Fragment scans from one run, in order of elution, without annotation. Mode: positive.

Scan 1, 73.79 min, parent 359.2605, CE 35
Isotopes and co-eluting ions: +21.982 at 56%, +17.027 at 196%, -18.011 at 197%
135.0630,2 140.0586,1 163.0703,1 170.1198,2 185.7870,2 251.2216,9 269.2144,4 270.9880,5 285.2076,1 291.2293,1 303.1010,1 310.9255,2 312.8558,1 316.2712,2 323.3187,16 331.3903,3 341.3053,100

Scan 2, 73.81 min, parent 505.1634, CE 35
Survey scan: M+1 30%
176.8776,7 194.2098,4 253.1463,100 311.1824,4 337.3046,6 339.0558,4 347.3538,8 373.0115,5 403.9109,4 415.3506,5 417.2948,12 429.1136,4 434.4024,5 439.2377,5 443.2345,6 445.2762,8 446.3440,4 447.3546,7 461.4333,4 469.7870,5 477.5134,5 487.3032,40

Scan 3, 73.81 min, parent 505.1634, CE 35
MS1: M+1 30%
149.0481,21 182.1795,20 191.0679,19 253.1598,45 254.2497,100 296.7295,31 346.7173,36 348.0532,20 363.3972,40 369.3560,18 416.7130,19 422.5096,36 432.0133,53 444.3442,33 446.2949,27 447.1587,34 448.1211,23 461.2694,17 462.3322,19 487.8825,97 488.5081,51 491.2800,26

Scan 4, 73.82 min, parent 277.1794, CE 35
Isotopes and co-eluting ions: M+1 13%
178.0648,1 235.1642,25 236.1218,100 260.0306,1

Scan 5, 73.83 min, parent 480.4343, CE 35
235.0989,43 292.3325,28 293.2685,21 350.9897,20 353.2856,22 365.4076,33 374.3691,46 393.3347,57 418.3285,22 419.3130,49 420.3852,72 421.1917,80 422.5073,40 431.9864,32 433.9013,31 434.9414,29 436.2553,22 445.0627,82 452.3766,46 461.8802,66 462.5414,36 463.3737,100

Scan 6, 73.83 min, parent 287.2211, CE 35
149.1361,7 163.0965,15 174.8265,33 176.1893,6 185.1471,19 187.1604,7 191.2083,18 193.0935,7 212.9768,14 215.2734,7 222.7529,23 224.8474,19 227.1292,10 229.1017,18 232.2871,9 251.2837,11 255.2962,100 268.3321,29 269.3054,92 269.9889,7 271.0276,14 273.0432,14

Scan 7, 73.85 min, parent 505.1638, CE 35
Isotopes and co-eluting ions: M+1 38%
170.9612,36 224.9736,39 240.2793,50 252.9952,77 254.2297,58 357.9988,40 387.6505,39 389.3591,51 408.8807,98 419.2103,38 422.9813,37 446.4967,41 447.5046,84 448.4024,41 453.0359,45 462.7070,79 469.6579,55 475.0239,63 479.4505,45 486.9104,78 488.2028,100 488.8944,82

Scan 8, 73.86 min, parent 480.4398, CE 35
200.7610,9 253.1017,12 279.1323,14 292.0576,9 293.1156,17 318.2438,26 337.2984,15 338.3070,15 392.1821,10 406.1718,17 417.0361,12 418.1546,11 420.0872,28 421.9840,10 423.4159,19 434.9449,12 444.4244,17 445.2334,12 448.8607,22 462.3150,100 463.1795,20 466.1673,10

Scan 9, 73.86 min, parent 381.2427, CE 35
123.0107,2 209.1626,5 221.9976,2 225.2443,2 234.0681,1 237.2198,3 247.2079,1 293.3449,4 311.1167,6 321.2461,7 322.0092,1 323.1623,7 328.3073,21 329.2676,7 335.2717,2 345.1126,1 346.2813,46 347.3398,3 349.2222,1 350.8774,1 363.2661,100 364.3318,28

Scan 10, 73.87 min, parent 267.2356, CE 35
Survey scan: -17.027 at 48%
108.8893,11 122.9316,8 133.1325,10 136.9758,10 147.0904,11 151.0629,12 160.9390,14 170.8910,13 176.9663,8 179.0555,9 181.1526,12 189.0774,8 192.8698,14 197.2225,11 206.9071,8 208.9974,50 212.9322,9 220.9685,13 231.1324,32 239.0293,33 249.1398,100 251.0928,35

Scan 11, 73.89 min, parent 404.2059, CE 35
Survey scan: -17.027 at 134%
134.9253,10 143.1735,6 165.1425,8 209.1471,7 223.1098,6 261.2569,8 269.8883,8 323.2689,10 329.1949,7 330.0710,6 341.1003,13 342.8259,8 346.2435,15 355.0204,44 358.3065,16 359.3958,8 369.2008,21 373.2690,6 374.0269,6 385.7737,21 386.3825,49 387.0827,100

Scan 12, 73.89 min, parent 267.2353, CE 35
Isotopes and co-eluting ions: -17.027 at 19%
97.1337,17 114.9806,9 119.0744,12 120.9521,10 122.9944,12 138.8382,13 147.1696,10 149.0054,12 164.9520,10 168.9933,15 179.1024,13 181.1408,12 193.1265,20 207.1946,12 208.8879,21 211.0722,15 221.0041,34 227.0419,10 239.1600,28 249.0999,93 251.0954,100 252.1455,16

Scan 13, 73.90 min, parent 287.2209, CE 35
96.8614,10 110.9693,14 116.9713,12 124.9004,14 126.9363,6 132.1487,10 148.0958,6 169.1468,14 171.0056,6 174.9112,99 183.1215,10 186.9995,14 199.0328,17 223.0062,6 224.9848,63 227.2389,13 243.2059,12 255.1923,74 269.2314,100 270.1766,16 272.8931,20 278.1340,9

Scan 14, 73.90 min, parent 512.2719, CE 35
291.1364,33 303.1606,41 320.2111,41 332.0806,32 337.1901,28 340.1712,23 341.2415,55 352.0954,29 381.1730,28 393.1245,28 398.1508,35 417.0453,36 431.3381,39 465.8791,46 466.7452,100 469.2162,28 471.2356,26 478.4516,27 481.2091,48 483.3017,25 494.1905,44 495.1519,52

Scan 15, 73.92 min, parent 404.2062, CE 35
135.0846,14 137.1059,17 164.9344,9 194.8729,7 204.2625,7 226.2075,6 243.2415,6 256.1149,10 256.8222,12 271.1244,9 283.3232,6 294.9530,8 328.7070,6 341.1963,67 351.0105,8 355.0424,34 361.0163,24 375.1691,8 385.7141,25 386.3341,75 387.0952,100 395.3889,44

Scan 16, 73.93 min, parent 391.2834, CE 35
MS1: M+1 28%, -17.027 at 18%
148.8994,100 149.9875,71 159.0293,10 166.9608,27 252.1296,10 255.7839,13 261.2736,14 278.9128,20 280.1430,33 294.9002,10 315.1714,9 318.0780,8 330.0916,13 334.3352,10 336.1370,26 339.1136,8 346.6537,16 350.2226,17 350.9401,11 356.7638,15 374.0250,27 375.0924,10

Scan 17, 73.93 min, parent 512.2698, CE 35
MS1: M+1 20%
151.0304,12 179.1261,25 201.0453,14 205.2053,15 266.0298,10 267.0306,14 324.2072,27 326.3093,11 331.2436,10 339.1092,26 364.3842,15 366.3419,15 367.1185,15 426.4860,12 452.2195,9 453.4968,14 466.2706,17 468.0665,33 475.2827,11 482.0933,20 494.0949,100 494.9626,45

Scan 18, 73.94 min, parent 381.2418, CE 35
193.1371,2 195.0600,2 209.2005,2 211.0493,1 223.1524,1 248.2060,1 267.1347,1 293.2606,4 295.2317,2 307.2140,2 311.3017,5 319.1612,1 323.1891,6 328.3764,23 329.3397,8 335.3129,2 346.2708,37 347.2883,4 353.1848,2 363.2931,100 364.2471,24

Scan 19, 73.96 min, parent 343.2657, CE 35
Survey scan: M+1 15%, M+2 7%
109.1347,1 255.1007,1 307.2563,4 325.2767,100

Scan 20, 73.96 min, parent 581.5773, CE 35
177.9283,29 339.3254,30 349.0712,51 355.0042,27 367.2647,25 379.0489,42 391.2173,26 393.2532,39 407.1354,77 472.2661,29 481.2412,35 483.4354,25 493.2291,74 507.5359,52 519.3022,31 521.2356,100 522.1115,34 536.6497,44 537.4053,28 562.8304,59 563.5787,70 565.2667,26

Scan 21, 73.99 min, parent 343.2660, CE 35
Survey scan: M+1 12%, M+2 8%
247.1989,1 307.3336,4 325.1907,100

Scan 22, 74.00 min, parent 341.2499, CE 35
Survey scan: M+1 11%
106.9265,2 108.9243,3 121.0231,2 123.1049,1 135.0339,3 143.1393,1 149.1251,2 157.0281,1 160.9454,2 168.9483,1 174.9996,1 183.0031,2 187.0881,1 205.0950,1 209.0209,2 217.1937,1 245.1209,2 247.2599,4 295.1500,1 299.2055,2 305.2939,3 323.2035,100

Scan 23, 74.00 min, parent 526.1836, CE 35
217.0689,18 238.1710,13 269.2052,18 353.2259,28 365.3860,30 393.7598,30 395.4091,34 423.3411,13 425.2896,18 451.3755,12 457.9213,14 465.1641,35 466.5085,46 467.2510,17 483.0325,12 484.6968,24 494.7145,13 495.5305,12 507.5558,79 508.3820,100 509.2167,13 516.8954,37

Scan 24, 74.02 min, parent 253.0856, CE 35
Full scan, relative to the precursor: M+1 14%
107.1298,1 123.1035,2 129.0258,16 151.0517,100 152.1819,3 167.0043,3 179.0390,3 179.8973,1 182.1187,3 184.9757,3 190.1052,1 194.0829,2 197.0893,5 209.2164,1 211.1749,2 217.2641,2 225.1182,9 235.0421,2 238.1212,17 239.0360,1

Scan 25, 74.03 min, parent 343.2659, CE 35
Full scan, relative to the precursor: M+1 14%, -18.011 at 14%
255.1823,1 307.2715,4 325.1844,100

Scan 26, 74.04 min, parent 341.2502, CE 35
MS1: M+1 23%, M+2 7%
109.0390,2 121.0583,3 123.0949,2 135.0284,3 147.0780,2 148.9950,2 157.1526,1 161.0249,2 168.9207,1 173.0444,1 183.1181,1 186.8589,1 189.1440,1 209.1188,1 223.2256,2 231.1241,2 245.2316,2 247.2413,7 267.1658,2 299.1411,2 305.1520,4 323.2296,100

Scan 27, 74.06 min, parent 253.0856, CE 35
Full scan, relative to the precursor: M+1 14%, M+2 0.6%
95.0880,2 102.9746,5 106.9852,1 123.0610,4 128.9452,11 136.9846,1 151.0703,100 152.0371,3 154.9955,1 167.0888,3 168.8419,3 175.1986,1 179.1294,5 182.1632,2 185.1716,2 196.9815,11 207.1840,1 210.2209,1 225.1640,11 235.0195,6 238.1708,20 239.1450,3

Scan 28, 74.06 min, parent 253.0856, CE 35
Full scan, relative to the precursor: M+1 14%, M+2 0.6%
128.9185,8 129.9275,5 150.9523,100 152.0372,52 167.9591,3 179.0149,3 180.2112,2 195.1502,2 197.0528,9 198.1279,5 225.0246,7 226.0878,11 236.1718,5 237.1343,5 238.1165,15 239.0578,15

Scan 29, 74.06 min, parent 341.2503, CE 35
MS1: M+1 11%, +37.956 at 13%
107.0275,1 109.0564,2 121.0730,4 123.0158,1 135.0362,2 137.0335,1 147.0106,2 149.1194,2 157.0348,1 159.1553,1 161.1055,2 163.0414,1 209.1306,2 217.0591,2 231.1004,1 245.2954,1 253.1237,2 299.3074,1 305.3155,3 323.2560,100

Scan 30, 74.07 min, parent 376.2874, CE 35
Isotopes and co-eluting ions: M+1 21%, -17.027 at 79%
123.0935,10 140.9225,11 149.1188,6 155.0962,6 241.0818,8 272.2896,9 283.7911,8 285.9930,8 301.2957,6 303.2988,7 306.7868,13 318.1436,6 319.1426,7 320.0192,21 326.3650,24 330.0591,16 334.3292,5 340.2183,7 341.3217,74 358.2913,100 359.1165,31 366.9597,9

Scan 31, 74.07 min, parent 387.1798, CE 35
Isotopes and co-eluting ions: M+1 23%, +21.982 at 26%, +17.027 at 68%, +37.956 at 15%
119.0622,26 126.9732,38 137.0669,17 144.9013,7 151.0990,7 181.0709,9 196.9123,8 233.1119,37 245.1433,9 255.2104,33 263.1117,55 265.2127,33 267.9681,7 281.0411,100 323.0171,9 325.1476,7 328.9923,7 341.2991,8 350.1587,8 351.3093,14 359.7946,10 369.2744,65

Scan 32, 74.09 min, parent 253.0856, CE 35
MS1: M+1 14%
103.0359,2 104.9683,1 107.0773,2 122.9405,3 128.9917,11 150.9658,100 152.0742,2 166.0449,1 166.9218,3 169.1218,2 179.1110,2 185.0935,3 194.1015,2 197.1693,9 225.0673,9 235.2230,3 238.0215,18 239.2029,4

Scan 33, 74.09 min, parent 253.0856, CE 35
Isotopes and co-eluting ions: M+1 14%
96.0647,2 128.9991,11 130.0595,4 150.9989,100 151.9980,40 169.0845,2 179.0673,5 185.0758,3 197.0608,5 198.1395,5 225.0350,3 226.1358,4 236.1836,3 237.1286,4 238.0667,11 239.1154,15

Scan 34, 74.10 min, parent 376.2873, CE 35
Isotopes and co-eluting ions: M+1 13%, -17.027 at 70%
110.9948,5 138.8536,6 151.9695,4 162.9751,6 165.0120,7 189.0625,5 211.2560,6 212.1287,8 223.2592,10 227.2224,5 249.1321,4 255.1789,5 298.9284,4 302.0765,9 305.9097,9 327.1070,11 331.2477,7 334.2766,8 335.3582,8 341.3140,16 358.0925,100 359.2183,51

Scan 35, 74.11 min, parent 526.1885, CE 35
236.8529,40 250.9719,24 251.9754,22 288.2709,29 298.3539,21 328.2289,21 337.7048,35 351.7922,30 360.1215,21 421.3016,35 437.3291,44 451.5214,42 452.3605,83 466.3490,54 467.3860,73 477.0679,54 480.9330,22 490.3043,31 507.4095,87 508.3735,100 509.3210,94 517.0739,27

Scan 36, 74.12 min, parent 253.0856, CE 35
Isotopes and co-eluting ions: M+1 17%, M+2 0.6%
128.9373,2 130.0035,1 150.9813,21 152.0962,5 167.0874,1 185.0666,1 197.1079,1 225.0658,1 226.1268,1 238.0700,3 239.0696,1 253.0892,100

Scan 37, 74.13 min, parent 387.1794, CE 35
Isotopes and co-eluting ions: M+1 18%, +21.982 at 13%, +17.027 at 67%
118.8420,18 122.8473,5 126.9779,33 134.9842,5 136.8743,8 145.0439,7 182.8299,6 189.1073,7 195.1451,11 201.1462,6 215.0968,5 233.0351,21 245.1070,22 255.1704,25 263.0752,46 265.2156,21 281.0527,100 337.0402,10 341.2166,7 368.2777,9 369.2655,63 370.1726,10

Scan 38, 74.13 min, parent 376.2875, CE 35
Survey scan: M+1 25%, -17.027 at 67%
123.0707,12 167.0601,8 190.0502,12 214.2424,9 230.9781,8 264.2304,10 268.8523,16 278.2036,9 287.1801,20 298.7546,44 313.1301,24 315.1185,13 316.1544,22 319.2099,8 319.8751,16 322.9301,17 331.9618,16 334.7400,37 336.0186,10 341.2569,43 358.1369,47 359.0586,100

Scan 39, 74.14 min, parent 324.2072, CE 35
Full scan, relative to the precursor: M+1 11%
212.0954,3 268.1188,100 306.2960,1

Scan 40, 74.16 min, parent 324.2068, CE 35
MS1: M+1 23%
212.0964,2 268.1514,100 306.1993,1

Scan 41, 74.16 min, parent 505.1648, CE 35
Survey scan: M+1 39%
225.2344,33 227.0856,29 253.1598,97 282.7434,15 297.2266,17 329.2064,12 345.2014,20 357.2141,30 373.1500,13 399.4810,18 401.3275,12 413.2812,20 415.3509,11 419.0961,15 431.2174,51 437.0277,11 443.1375,15 445.7039,24 447.2399,100 469.5025,37 486.3980,40 487.5627,87

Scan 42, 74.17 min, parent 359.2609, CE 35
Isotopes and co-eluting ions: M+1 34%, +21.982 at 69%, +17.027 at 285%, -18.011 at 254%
135.1695,3 180.9967,2 239.1842,2 245.0942,2 247.1714,3 251.0926,18 259.0665,2 265.2468,7 270.1608,2 271.2685,5 272.8684,2 287.2102,2 296.9705,5 299.2376,4 300.8991,2 303.1071,2 317.1074,2 323.3882,9 328.7581,3 339.2811,2 341.1882,100 342.3961,2

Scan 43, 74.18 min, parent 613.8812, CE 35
283.3007,40 294.1891,70 295.2812,33 305.1541,45 369.2637,84 383.1761,35 413.1906,36 427.2256,46 438.7700,50 441.1899,40 472.5102,38 485.3778,42 493.1907,35 527.8355,68 539.3397,52 553.3568,38 554.3353,36 567.9956,50 577.0090,49 595.5563,37 596.2604,100 605.8936,35

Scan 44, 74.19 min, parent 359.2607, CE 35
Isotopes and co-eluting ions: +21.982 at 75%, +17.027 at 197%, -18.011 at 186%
147.1355,1 154.0814,3 155.0777,3 159.1833,1 187.2421,1 198.9370,3 211.2049,3 213.1435,2 217.2175,5 251.0617,12 265.1424,5 271.0433,4 274.8978,2 282.9364,4 299.3138,6 313.3279,8 317.1461,5 323.2183,10 331.3358,7 339.0608,3 341.2622,100 342.2554,2

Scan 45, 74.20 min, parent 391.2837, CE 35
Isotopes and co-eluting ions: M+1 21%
124.9889,6 148.9211,100 150.1245,39 167.0970,31 182.0192,7 195.0586,8 256.9668,9 261.8298,10 279.0751,12 280.0777,35 305.2006,6 331.9570,6 335.0893,5 341.3093,8 343.1660,14 346.3628,5 349.0473,12 349.8354,6 357.2088,12 364.4261,5 374.2776,74 375.0963,48

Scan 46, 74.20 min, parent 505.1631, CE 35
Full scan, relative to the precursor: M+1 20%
223.9089,16 239.3021,11 253.2740,16 269.2628,18 270.9048,15 282.0622,28 287.2792,12 297.1249,21 299.0961,11 363.2868,10 389.0373,17 392.0398,15 417.4336,23 431.0665,39 445.3401,46 447.3794,25 459.1029,16 461.1220,48 467.7213,18 469.1581,14 471.3179,15 487.5167,100

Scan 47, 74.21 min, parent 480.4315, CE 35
159.0512,13 180.8699,30 291.2531,14 308.9011,24 316.7031,16 337.2651,17 340.2680,20 381.0297,18 388.3115,13 393.3647,14 410.7834,15 417.1678,16 427.2258,14 431.2777,11 434.4182,20 445.1413,26 447.6634,15 450.1818,13 456.6828,12 462.2269,100 463.3105,84 471.3051,14

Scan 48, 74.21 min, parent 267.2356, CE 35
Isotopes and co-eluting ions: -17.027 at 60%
94.9799,22 108.9797,23 111.0938,12 119.0835,7 121.0114,17 122.8911,24 150.9912,7 164.9981,6 169.0484,25 173.1597,6 183.0061,10 207.1523,18 208.1593,7 208.8869,44 211.1364,14 221.2076,13 231.1499,28 239.2422,16 249.1668,100 251.0491,31 252.1432,15 255.0463,16

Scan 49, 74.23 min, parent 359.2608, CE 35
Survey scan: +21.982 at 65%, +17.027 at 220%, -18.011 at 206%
106.8819,3 132.9923,3 160.9057,4 192.9721,3 197.1643,4 229.1626,4 243.2386,4 247.2334,8 251.1795,11 269.1679,8 285.0994,5 289.1873,9 293.1625,4 296.2000,3 299.2696,3 304.3317,3 313.0567,6 317.2142,6 318.1060,3 323.1898,11 341.2021,100 341.8555,13

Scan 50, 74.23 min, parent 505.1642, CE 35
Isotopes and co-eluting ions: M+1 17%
169.0544,12 206.9956,10 209.0709,18 253.1258,69 283.3000,16 297.3359,15 299.2810,16 305.2552,17 313.0345,14 347.2736,16 363.3102,13 377.1945,12 380.2817,10 385.4400,22 417.0457,15 424.1991,12 431.1132,14 443.4799,10 448.3438,10 471.3333,10 472.2360,9 487.3969,100

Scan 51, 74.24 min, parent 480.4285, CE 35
245.2645,11 253.1022,12 276.1832,12 305.2536,14 367.2833,14 378.1477,12 380.7018,12 392.2642,15 418.2821,22 420.3899,32 421.2444,15 422.4810,19 435.1642,32 439.2343,12 442.1198,15 444.2001,16 445.0370,34 447.7196,19 448.3734,16 462.2507,100 462.8808,31 463.5040,33

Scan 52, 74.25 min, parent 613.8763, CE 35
253.1378,40 297.1841,31 309.0853,27 351.2274,39 374.8907,31 386.1472,26 397.1940,29 412.4627,31 425.0842,51 457.8530,28 465.3939,27 478.8604,41 483.3536,63 487.1703,26 493.4188,30 525.1859,34 535.3264,26 554.3254,79 568.1539,45 578.0474,39 595.2670,100 596.2516,64

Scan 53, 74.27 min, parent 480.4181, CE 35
162.8792,9 213.1068,14 218.0515,9 280.1706,8 303.9856,9 307.3509,11 322.2928,7 337.1554,7 348.1791,24 361.3856,8 367.3829,9 379.1481,7 383.2123,7 392.4119,14 421.4474,17 433.6970,11 434.8445,20 439.4910,8 444.7855,40 461.8464,41 462.4538,52 463.1754,100

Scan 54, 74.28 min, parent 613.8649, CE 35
283.2452,45 307.2279,60 312.0266,63 351.2786,53 363.3876,45 381.4406,44 407.3862,45 409.4257,44 423.1805,98 441.2979,63 453.2594,90 467.2686,62 481.3795,59 483.2949,59 525.3884,45 526.1196,71 539.4514,83 553.2260,81 578.0844,46 581.0523,45 595.8858,100 596.5417,97

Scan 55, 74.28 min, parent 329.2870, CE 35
123.0332,9 136.8982,9 174.8131,8 183.1007,8 187.0374,8 192.8969,4 197.1511,6 224.9681,5 227.0882,4 237.2796,4 249.2271,8 251.0688,37 252.8875,47 255.1306,25 266.8233,13 269.3322,5 280.7458,6 283.1065,11 287.3412,10 297.3713,21 298.8714,5 310.8506,100

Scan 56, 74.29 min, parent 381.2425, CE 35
137.1018,1 151.0523,2 195.0589,3 209.1351,4 223.0563,2 248.2328,1 253.1435,3 279.1568,2 291.0438,3 293.1709,5 303.3036,2 321.3741,5 323.1303,4 328.2717,6 329.3476,2 335.1110,3 337.1000,3 345.2449,4 346.4151,8 353.4031,2 363.2542,100 364.2166,9

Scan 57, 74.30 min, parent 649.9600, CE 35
191.0858,18 247.0632,40 249.1882,25 253.1467,33 326.1532,22 329.3668,26 377.1889,17 403.3500,25 427.4412,61 443.2554,35 447.2438,25 490.4542,32 534.6694,19 589.4413,100 591.5029,48 592.5029,29 604.7474,20 606.4733,22 612.1427,16 615.3264,37 631.3587,79 632.3837,33

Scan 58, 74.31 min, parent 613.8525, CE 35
253.0062,76 280.0462,61 295.0613,52 335.4042,50 368.2983,67 411.2274,48 423.2652,43 441.4088,46 453.2615,100 483.4380,76 499.6020,54 509.3259,74 525.5643,38 535.7440,50 539.3356,41 550.7571,41 553.3630,94 554.6339,47 555.3060,84 570.4828,49 578.3005,40 595.9278,59

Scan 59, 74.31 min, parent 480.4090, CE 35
180.9438,6 191.0885,7 208.0329,8 232.1292,6 253.1990,9 297.3171,9 308.2777,11 336.3228,13 366.2782,5 378.4555,8 406.1410,5 420.3685,20 421.8397,15 423.4554,9 424.0685,15 436.3111,14 444.2339,39 444.9281,8 454.1946,5 462.3295,100 463.4237,29 471.5755,11

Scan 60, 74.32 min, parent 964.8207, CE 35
590.5671,57 637.4831,39 849.6330,100 946.4861,39 947.3074,57

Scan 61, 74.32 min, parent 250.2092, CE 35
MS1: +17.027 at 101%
83.0171,4 110.0828,3 114.8697,13 116.0456,15 117.0318,11 118.0550,6 136.0864,3 149.1539,6 151.0596,6 152.9145,4 166.0517,5 172.8877,29 173.9503,100 174.8823,5 180.0799,18 188.1105,4 193.0436,8 204.1539,16 208.9282,15 222.1152,13 222.9450,5 232.1355,63

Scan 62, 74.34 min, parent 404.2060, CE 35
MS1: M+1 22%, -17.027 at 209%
122.9351,7 124.9731,4 168.8957,4 171.0833,5 229.1221,9 252.9847,8 259.3255,4 316.2337,4 327.3029,13 329.9593,4 332.3140,4 336.7919,16 341.1663,11 343.1544,9 355.2407,21 359.1046,8 369.2103,17 371.7730,6 375.8301,8 380.8141,5 386.3051,100 387.2373,93

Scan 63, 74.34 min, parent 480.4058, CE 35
149.0134,13 210.9912,13 250.2743,18 254.2353,17 279.0334,17 306.8701,24 323.3130,15 332.3407,25 349.2791,13 364.2785,13 365.4146,27 381.3428,17 395.1905,12 419.2586,13 421.3489,12 444.2764,67 445.0674,17 457.4210,34 462.4069,79 463.3473,100 464.1640,17 471.8163,21

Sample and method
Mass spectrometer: LTQ-FT (Thermo Fisher Scientific)
This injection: a blank or control run
Data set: LC-MS analysis of parsley
Accession: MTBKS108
